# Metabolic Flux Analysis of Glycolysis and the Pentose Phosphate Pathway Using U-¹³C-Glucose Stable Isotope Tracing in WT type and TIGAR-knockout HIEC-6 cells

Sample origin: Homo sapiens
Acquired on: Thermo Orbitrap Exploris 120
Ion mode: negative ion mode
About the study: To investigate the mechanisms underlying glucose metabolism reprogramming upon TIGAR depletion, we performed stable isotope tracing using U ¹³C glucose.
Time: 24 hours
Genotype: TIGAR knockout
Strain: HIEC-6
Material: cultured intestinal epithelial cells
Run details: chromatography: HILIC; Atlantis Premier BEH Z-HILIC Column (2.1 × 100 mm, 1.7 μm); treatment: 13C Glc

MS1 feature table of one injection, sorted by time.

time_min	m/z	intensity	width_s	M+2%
3.95	436.033	2.5e5	2	-
3.95	194.906	7.2e5	1	-
3.95	175.962	2.2e5	6	-
3.96	135.895	9.5e5	3	-
3.96	217.003	7.6e5	7	-
3.96	114.949	6.7e5	4	-
3.96	159.939	6.5e5	6	-
3.96	190.859	3.8e5	3	-
3.96	137.892	3.1e5	2	-
3.96	146.863	2.7e5	2	-
3.96	322.069	2.2e6	2	5
3.96	311.024	5.5e5	3	56
3.96	144.866	3.8e5	2	-
3.96	190.986	3.1e5	7	-
3.96	452.007	3.0e5	3	-
3.96	238.969	2.6e5	7	-
3.96	579.208	2.1e5	2	-
3.97	295.050	1.1e6	3	-
3.97	167.834	9.4e5	2	-
3.97	338.043	6.8e5	2	-
3.97	297.047	4.0e5	2	-
3.97	168.836	3.9e5	4	-
3.97	172.830	3.1e5	5	-
3.97	117.929	6.6e5	3	-
3.97	170.833	5.3e5	4	-
3.97	99.926	3.8e5	11	-
3.97	98.949	3.3e5	2	-
3.97	258.922	2.8e5	2	-
3.97	116.972	2.8e5	2	-
3.98	130.051	2.4e5	4	-
3.99	156.991	2.7e5	6	-
4.00	141.017	1.8e6	3	-
4.00	211.929	4.9e5	17	-
4.00	210.931	2.2e5	4	-
4.01	132.900	5.0e5	9	-
4.01	92.928	2.1e5	4	-
4.01	187.885	2.2e5	4	-
4.01	160.936	4.2e5	1	-
4.01	168.989	4.2e5	4	-
4.02	167.021	1.1e6	1	-
4.02	192.911	3.7e5	4	-
4.02	88.040	3.2e5	2	-
4.02	118.927	2.6e5	5	-
4.03	167.021	1.6e6	1	-
4.03	117.929	1.3e6	4	-
4.03	195.906	1.3e6	2	-
4.03	160.936	1.3e6	1	-
4.03	114.934	5.8e5	4	-
4.03	272.883	5.2e5	1	-
4.03	236.953	4.9e5	4	-
4.03	238.913	3.3e5	5	-
4.03	142.925	2.7e5	1	-
4.03	139.043	1.5e6	1	-
4.03	208.985	9.6e5	1	-
4.03	92.034	9.5e5	4	-
4.03	89.024	6.1e5	2	-
4.03	119.017	4.3e5	1	-
4.03	298.130	2.3e5	1	-
4.04	118.051	2.3e5	1	-
4.04	319.095	2.1e6	1	-
4.04	480.985	1.7e6	2	-
4.04	649.009	1.2e6	5	-
4.04	567.007	1.2e6	2	-
4.04	271.004	1.0e6	1	-
4.04	731.012	9.3e5	3	-
4.04	398.982	8.7e5	2	-
4.04	727.993	5.6e5	2	-
4.04	492.990	4.2e5	1	-
4.04	565.103	3.0e5	1	-
4.05	645.989	6.6e5	4	-
4.05	562.988	6.4e5	2	-
4.05	79.957	6.2e5	3	-
4.05	482.987	6.1e5	4	-
4.05	345.016	5.9e5	1	-
4.05	291.007	1.4e6	6	-
4.05	198.976	1.2e6	5	-
4.05	622.081	8.8e5	1	-
4.05	813.015	8.0e5	2	-
4.05	1026.039	6.9e5	1	-
4.05	726.994	4.9e5	2	-
4.05	986.011	4.8e5	1	-
4.06	70.449	1.5e6	1	-
4.06	446.982	1.5e6	2	-
4.06	118.970	1.3e6	5	-
4.06	114.949	8.0e5	2	-
4.06	540.078	7.7e5	2	-
4.06	704.084	7.3e5	1	-
4.06	308.031	6.1e5	2	-
4.06	173.054	2.0e6	3	-
4.06	288.014	1.9e6	2	-
4.06	127.001	1.6e6	3	-
4.06	747.075	1.4e6	4	-
4.06	364.979	1.2e6	8	-
4.06	455.014	1.0e6	5	-
4.06	88.672	8.5e5	9	-
4.06	607.147	8.0e5	5	-
4.06	76.256	7.6e5	3	-
4.06	200.973	7.1e5	4	-
4.06	783.025	6.4e5	4	-
4.06	458.075	6.1e5	2	-
4.06	235.037	5.8e5	2	-
4.06	97.672	1.9e6	2	-
4.06	337.060	1.7e6	2	-
4.06	282.976	1.6e6	4	-
4.06	772.997	1.4e6	4	-
4.06	501.066	1.2e6	2	-
4.06	944.037	1.1e6	2	-
4.06	212.065	6.3e5	2	-
4.06	137.759	5.5e5	5	-
4.06	265.000	4.7e5	2	-
4.07	419.063	2.0e6	1	-
4.07	583.069	1.9e6	2	-
4.07	91.050	1.9e6	4	-
4.07	665.072	1.6e6	2	-
4.07	990.073	1.5e6	2	-
4.07	373.011	1.2e6	4	-
4.07	699.032	9.9e5	4	-
4.07	390.034	9.0e5	10	-
4.07	96.757	7.7e5	6	-
4.07	178.761	4.6e5	2	-
4.07	252.047	2.0e6	3	-
4.07	106.784	1.2e6	9	-
4.07	610.988	1.2e6	4	-
4.07	255.057	5.5e5	2	-
4.08	70.449	1.7e6	2	-
4.08	701.023	1.1e6	4	-
4.08	1043.552	1.1e6	8	-
4.08	692.991	1.0e6	4	-
4.08	607.157	7.3e5	2	-
4.08	97.784	4.7e5	9	-
4.08	79.561	1.8e6	9	-
4.08	537.017	1.3e6	5	-
4.08	158.260	5.5e5	11	-
4.09	97.672	1.8e6	4	-
4.09	718.046	2.2e6	8	-
4.09	1044.054	1.7e6	4	-
4.09	619.020	1.4e6	5	-
4.10	855.000	9.0e5	4	-
4.10	76.256	7.9e5	3	-
4.10	1003.051	2.1e6	3	-
4.10	203.082	2.0e6	10	-
4.10	551.059	1.7e6	2	-
4.10	800.049	1.1e6	10	-
4.11	124.002	8.4e5	8	-
4.11	387.005	8.4e5	2	-
4.11	714.997	1.1e6	4	-
4.11	973.530	1.0e6	11	-
4.11	203.074	9.1e5	11	-
4.11	822.006	6.7e5	2	-
4.11	480.001	9.9e5	7	-
4.11	587.103	9.5e5	2	-
4.12	225.024	2.0e6	11	-
4.12	1020.084	1.3e6	4	-
4.12	202.074	1.2e6	9	-
4.12	607.158	7.6e5	8	-
4.12	938.081	1.9e6	4	-
4.13	610.988	1.1e6	3	-
4.13	854.999	6.5e5	1	-
4.13	550.997	6.2e5	4	-
4.13	117.258	6.1e5	6	-
4.14	472.037	1.1e6	4	-
4.14	480.998	6.1e5	4	-
4.15	973.028	1.7e6	4	-
4.15	850.023	5.9e5	4	-
4.15	137.759	5.8e5	2	-
4.15	96.757	5.1e5	2	-
4.15	562.004	4.5e5	1	-
4.15	305.011	1.9e6	2	-
4.15	1014.029	1.3e6	5	-
4.15	236.971	5.7e5	2	-
4.16	633.001	1.3e6	5	-
4.16	308.031	6.6e5	5	-
4.16	944.007	6.2e5	2	-
4.17	114.949	5.4e5	4	-
4.17	1015.032	5.2e5	4	-
4.17	551.060	1.4e6	4	-
4.17	932.026	1.3e6	4	-
4.17	633.069	1.0e6	4	-
4.17	740.003	8.8e5	11	-
4.18	891.025	1.2e6	4	-
4.18	482.986	9.4e5	2	-
4.18	854.999	5.8e5	2	-
4.18	178.761	3.9e5	2	-
4.18	159.939	5.3e5	2	-
4.19	223.027	8.1e5	3	-
4.19	387.005	5.8e5	1	-
4.19	283.028	5.7e5	3	-
4.19	116.972	1.7e6	5	-
4.19	986.012	1.1e6	12	-
4.19	783.026	3.7e5	2	-
4.20	305.011	1.5e6	2	-
4.20	1014.531	9.3e5	3	-
4.20	143.023	3.4e5	2	-
4.20	574.993	1.7e6	12	-
4.20	822.006	8.7e5	8	-
4.20	895.018	4.2e5	2	-
4.21	387.043	1.2e6	1	-
4.21	345.015	8.8e5	12	-
4.21	485.003	5.0e5	9	-
4.21	446.982	4.7e5	4	-
4.21	305.034	1.3e6	2	-
4.21	492.990	1.1e6	9	-
4.21	904.009	1.1e6	8	-
4.21	551.060	9.9e5	3	-
4.21	610.987	3.5e5	3	-
4.22	727.992	6.7e5	11	-
4.22	509.022	1.2e6	6	-
4.22	551.004	7.2e5	3	-
4.23	354.022	2.1e6	2	-
4.23	272.019	9.5e5	2	-
4.23	846.040	8.4e5	2	-
4.23	249.053	5.9e5	1	-
4.24	518.028	2.2e6	2	-
4.24	682.034	2.1e6	2	-
4.24	764.037	1.8e6	2	-
4.24	410.987	1.3e6	7	-
4.24	645.989	1.1e6	6	-
4.24	944.006	1.0e6	3	-
4.24	305.013	8.7e5	3	-
4.24	928.043	5.5e5	2	-
4.24	145.965	4.6e5	2	-
4.24	305.038	3.5e5	2	-
4.24	974.031	3.4e5	2	-
4.24	741.005	2.6e5	2	-
4.24	575.997	2.5e5	4	-
4.24	483.986	2.5e5	4	-
4.24	692.991	4.5e5	2	-
4.24	564.985	2.9e5	7	-
4.25	1026.010	6.0e5	6	-
4.25	821.504	3.8e5	4	-
4.25	996.989	3.7e5	5	-
4.25	862.505	3.7e5	4	-
4.25	552.050	3.6e5	2	-
4.25	823.007	3.5e5	3	-
4.25	218.958	2.9e5	2	-
4.25	482.979	4.3e5	7	-
4.25	646.989	3.3e5	5	-
4.25	480.985	2.0e6	9	-
4.25	562.988	8.9e5	8	-
4.26	563.986	1.7e6	10	-
4.26	567.006	9.9e5	16	-
4.26	427.019	8.5e5	13	-
4.26	644.991	6.5e5	10	-
4.26	944.508	5.6e5	4	-
4.26	985.509	5.0e5	1	-
4.26	891.999	3.0e5	2	-
4.26	317.977	1.7e6	15	-
4.26	862.004	6.8e5	7	-
4.26	809.996	5.7e5	3	-
4.26	1037.991	4.8e5	2	-
4.26	914.986	4.2e5	5	-
4.26	903.507	4.2e5	2	-
4.26	365.032	3.9e5	3	-
4.26	844.964	3.9e5	7	-
4.26	400.977	3.7e5	7	-
4.26	1026.512	3.6e5	2	-
4.26	319.095	3.2e5	6	-
4.26	403.000	3.0e5	4	-
4.27	1008.969	5.7e5	5	-
4.27	873.985	5.0e5	3	-
4.27	955.987	3.6e5	6	-
4.27	728.992	3.2e5	4	-
4.27	318.974	2.9e5	12	-
4.27	650.013	2.8e5	5	-
4.28	780.001	3.5e5	3	-
4.28	79.449	1.3e6	2	-
4.28	832.983	5.6e5	5	-
4.29	70.338	1.6e6	2	-
4.29	915.960	2.0e5	9	-
4.29	398.982	9.5e5	12	-
4.29	469.051	2.5e5	1	-
4.29	143.024	2.2e5	2	-
4.29	236.977	5.1e5	14	-
4.29	387.010	3.0e5	5	-
4.29	238.969	2.8e5	11	-
4.29	967.968	2.3e5	2	-
4.29	751.481	2.1e5	3	-
4.30	423.112	1.5e6	3	-
4.30	201.026	8.8e5	8	-
4.30	505.115	3.5e5	2	-
4.30	211.076	3.1e5	2	-
4.30	833.485	2.9e5	3	-
4.30	483.133	2.8e5	3	-
4.30	731.012	9.9e5	14	-
4.30	791.982	5.8e5	3	-
4.30	792.483	2.3e5	5	-
4.31	820.063	3.1e5	4	-
4.31	803.963	2.9e5	3	-
4.31	316.979	7.0e5	13	-
4.31	926.967	5.1e5	7	-
4.31	750.980	4.0e5	7	-
4.31	709.978	3.6e5	2	-
4.31	895.018	3.5e5	2	-
4.31	190.986	2.6e5	13	-
4.31	696.989	2.1e5	11	-
4.32	164.039	1.7e6	2	-
4.32	762.961	2.5e5	6	-
4.33	656.057	5.2e5	5	-
4.33	738.060	5.2e5	4	-
4.33	885.966	2.8e5	4	-
4.33	833.957	2.6e5	9	-
4.33	179.056	2.5e5	3	-
4.34	492.051	7.5e5	4	-
4.34	74.025	7.7e5	2	-
4.34	574.054	4.7e5	5	-
4.34	235.979	3.2e5	10	-
4.34	223.028	5.4e5	2	-
4.35	143.991	4.0e5	8	-
4.35	328.045	3.5e5	4	-
4.35	410.048	5.8e5	5	-
4.35	165.042	2.2e5	4	-
4.36	119.017	1.0e6	3	-
4.36	194.906	3.6e5	2	-
4.37	305.079	6.9e5	3	-
4.37	191.984	6.5e5	9	-
4.37	249.016	4.7e5	4	-
4.37	100.040	2.6e5	4	-
4.37	335.148	2.3e5	4	-
4.37	158.939	2.1e6	3	-
4.37	223.028	6.7e5	9	-
4.38	119.017	1.1e6	2	-
4.38	221.031	8.0e5	4	-
4.38	203.029	4.6e5	3	-
4.38	92.034	3.8e5	7	-
4.38	216.099	6.4e5	2	-
4.38	290.088	4.5e5	3	-
4.38	246.110	3.6e5	2	-
4.38	208.119	3.0e5	4	-
4.38	83.025	2.3e5	6	-
4.39	128.035	2.9e5	9	-
4.39	118.051	2.1e6	1	-
4.39	191.984	6.5e5	3	-
4.41	117.929	6.0e5	2	-
4.41	142.020	1.3e6	3	-
4.41	85.004	3.0e5	7	-
4.41	750.956	2.2e5	11	-
4.43	236.971	1.6e6	13	-
4.43	114.949	4.5e5	6	-
4.43	154.947	6.2e5	4	-
4.43	114.934	5.9e5	2	-
4.43	172.958	3.5e5	4	-
4.43	85.004	3.0e5	4	-
4.43	751.953	2.1e5	10	-
4.44	160.936	3.7e5	1	-
4.44	156.028	1.4e6	1	-
4.45	178.984	5.2e5	1	-
4.45	648.046	3.2e5	2	-
4.45	672.007	2.3e5	2	-
4.45	484.040	4.1e5	2	-
4.45	146.966	3.6e5	4	-
4.45	566.043	3.5e5	2	-
4.45	176.895	3.3e5	2	-
4.46	117.929	1.6e6	3	-
4.46	88.040	8.7e5	1	-
4.46	320.034	7.3e5	2	-
4.46	203.029	6.4e5	2	-
4.46	114.934	6.4e5	1	-
4.46	402.037	5.1e5	2	-
4.46	221.031	4.6e5	2	-
4.46	417.048	4.1e5	2	-
4.46	238.031	4.0e5	2	-
4.46	290.088	3.8e5	2	-
4.46	581.054	3.1e5	2	-
4.46	663.057	2.6e5	2	-
4.46	261.053	2.2e5	2	-
4.46	171.039	1.9e6	2	-
4.46	172.958	1.7e6	2	-
4.46	196.994	1.2e6	2	-
4.46	236.953	1.1e6	3	-
4.46	215.065	7.6e5	2	-
4.46	139.043	6.6e5	2	-
4.46	192.911	5.5e5	2	-
4.46	314.930	5.0e5	2	-
4.46	189.966	4.5e5	2	-
4.46	335.045	4.1e5	2	-
4.46	232.925	3.5e5	2	-
4.46	218.942	3.2e5	3	-
4.46	499.051	3.1e5	2	-
4.46	83.025	2.9e5	3	-
4.46	256.961	2.3e5	2	-
4.47	195.906	1.6e6	3	3
4.47	272.883	1.2e6	2	-
4.47	250.985	5.4e5	2	-
4.47	135.030	5.1e5	3	-
4.47	265.995	4.5e5	2	-
4.47	208.974	3.3e5	2	-
4.47	156.945	3.0e5	8	-
4.47	204.976	3.0e5	2	-
4.47	72.009	2.8e5	2	-
4.47	259.091	2.8e5	2	-
4.47	249.987	2.8e5	3	-
4.47	298.130	2.7e5	9	-
4.47	134.047	2.7e5	29	-
4.47	190.963	2.6e5	2	-
4.47	196.903	2.5e5	2	-
4.47	195.051	1.9e6	3	-
4.47	89.024	5.4e5	5	-
4.47	176.895	4.2e5	1	-
4.47	179.056	3.0e5	4	-
4.47	98.949	2.4e5	14	-
